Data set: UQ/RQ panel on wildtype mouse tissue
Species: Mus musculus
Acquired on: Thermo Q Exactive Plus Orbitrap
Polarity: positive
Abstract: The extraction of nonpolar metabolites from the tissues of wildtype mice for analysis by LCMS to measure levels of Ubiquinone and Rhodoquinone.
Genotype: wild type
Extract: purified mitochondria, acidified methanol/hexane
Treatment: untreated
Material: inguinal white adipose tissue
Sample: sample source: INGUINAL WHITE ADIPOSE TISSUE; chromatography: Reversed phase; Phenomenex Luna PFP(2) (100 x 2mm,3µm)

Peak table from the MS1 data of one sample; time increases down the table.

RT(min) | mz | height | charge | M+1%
6.51 | 959.7 | 1.3e4 | - | -
6.52 | 610.6 | 8.9e4 | - | -
6.52 | 678.5 | 5.7e4 | - | -
6.52 | 943.7 | 3.3e4 | - | -
6.52 | 694.6 | 3.1e4 | - | -
6.52 | 652.6 | 2.5e4 | 1 | 46
6.52 | 608.6 | 2.1e4 | - | -
6.53 | 950.8 | 9.9e4 | 1 | 73
6.53 | 971.7 | 7.0e4 | 1 | 67
6.53 | 928.8 | 2.3e4 | - | -
6.53 | 655.6 | 1.8e4 | - | -
6.54 | 956.8 | 8.5e4 | 1 | 42
6.54 | 681.5 | 5.9e4 | 1 | 64
6.54 | 610.2 | 2.7e4 | - | -
6.54 | 632.6 | 1.9e4 | - | -
6.55 | 656.5 | 1.5e4 | 1 | 62
6.57 | 644.5 | 4.1e4 | - | -
6.57 | 667.6 | 3.9e4 | - | -
6.57 | 862.8 | 2.2e4 | - | -
6.58 | 860.8 | 8.2e4 | - | -
6.58 | 987.7 | 2.3e4 | 1 | 97
6.58 | 982.8 | 1.3e4 | - | -
6.60 | 913.8 | 2.6e4 | - | -
6.61 | 888.8 | 7.0e4 | - | -
6.61 | 612.6 | 6.5e4 | - | -
6.61 | 704.5 | 1.9e4 | - | -
6.61 | 738.5 | 1.9e4 | - | -
6.62 | 914.8 | 3.1e4 | - | -
6.62 | 943.7 | 2.7e4 | - | -
6.62 | 700.6 | 1.5e4 | - | -
6.63 | 628.5 | 4.2e4 | 1 | 40
6.63 | 644.5 | 4.0e4 | - | -
6.63 | 611.6 | 3.6e4 | - | -
6.63 | 857.7 | 2.5e4 | 1 | 83
6.63 | 632.6 | 2.0e4 | - | -
6.64 | 879.6 | 7.7e4 | - | -
6.64 | 614.6 | 5.8e4 | - | -
6.64 | 933.7 | 5.5e4 | 1 | 72
6.64 | 702.4 | 5.1e4 | - | -
6.64 | 667.6 | 4.9e4 | - | -
6.64 | 949.7 | 3.5e4 | - | -
6.64 | 613.6 | 3.2e4 | - | -
6.64 | 636.6 | 3.1e4 | - | -
6.64 | 760.6 | 1.9e4 | - | -
6.64 | 618.6 | 1.9e4 | 1 | 53
6.64 | 683.6 | 1.8e4 | - | -
6.64 | 775.6 | 1.5e4 | - | -
6.65 | 839.7 | 1.0e5 | - | -
6.65 | 834.8 | 9.6e4 | - | -
6.65 | 672.5 | 3.4e4 | - | -
6.65 | 630.6 | 2.7e4 | - | -
6.65 | 631.6 | 2.3e4 | - | -
6.65 | 652.6 | 2.0e4 | - | -
6.66 | 600.5 | 2.8e4 | - | -
6.66 | 610.2 | 2.5e4 | - | -
6.67 | 855.7 | 8.9e4 | 1 | 55
6.67 | 877.7 | 8.8e4 | - | -
6.67 | 766.5 | 3.3e4 | - | -
6.67 | 975.8 | 2.1e4 | - | -
6.68 | 681.5 | 5.2e4 | - | -
6.68 | 632.6 | 2.0e4 | - | -
6.68 | 731.5 | 2.0e4 | - | -
6.69 | 840.7 | 7.2e4 | - | -
6.70 | 667.6 | 5.3e4 | - | -
6.70 | 950.8 | 4.7e4 | - | -
6.70 | 610.2 | 2.7e4 | - | -
6.70 | 808.8 | 2.4e4 | 1 | 61
6.70 | 974.8 | 2.0e4 | - | -
6.70 | 813.7 | 1.8e4 | - | -
6.70 | 717.6 | 1.7e4 | - | -
6.71 | 615.6 | 4.9e4 | 1 | 52
6.71 | 624.6 | 2.4e4 | - | -
6.71 | 716.6 | 2.1e4 | - | -
6.71 | 683.6 | 2.0e4 | - | -
6.71 | 938.7 | 1.8e4 | - | -
6.71 | 861.6 | 1.6e4 | - | -
6.71 | 744.6 | 1.5e4 | - | -
6.71 | 864.7 | 1.4e4 | - | -
6.71 | 829.7 | 1.4e4 | - | -
6.72 | 672.5 | 3.4e4 | - | -
6.72 | 848.8 | 2.3e4 | 1 | 73
6.73 | 694.6 | 2.5e4 | 1 | 47
6.73 | 952.8 | 2.0e4 | - | -
6.73 | 981.8 | 1.8e4 | - | -
6.74 | 697.7 | 7.9e4 | - | -
6.74 | 636.6 | 3.1e4 | - | -
6.74 | 610.2 | 2.2e4 | - | -
6.74 | 652.6 | 1.8e4 | - | -
6.75 | 681.5 | 5.2e4 | - | -
6.75 | 938.7 | 2.7e4 | - | -
6.76 | 963.7 | 5.7e4 | 1 | 79
6.76 | 604.5 | 3.4e4 | 1 | 19
6.76 | 738.5 | 1.5e4 | - | -
6.77 | 677.5 | 2.4e4 | - | -
6.78 | 931.8 | 7.9e4 | 1 | 65
6.78 | 716.6 | 2.6e4 | - | -
6.78 | 990.7 | 1.7e4 | 1 | 69
6.78 | 698.7 | 1.6e4 | - | -
6.78 | 700.5 | 1.6e4 | - | -
6.79 | 620.4 | 8.3e4 | - | -
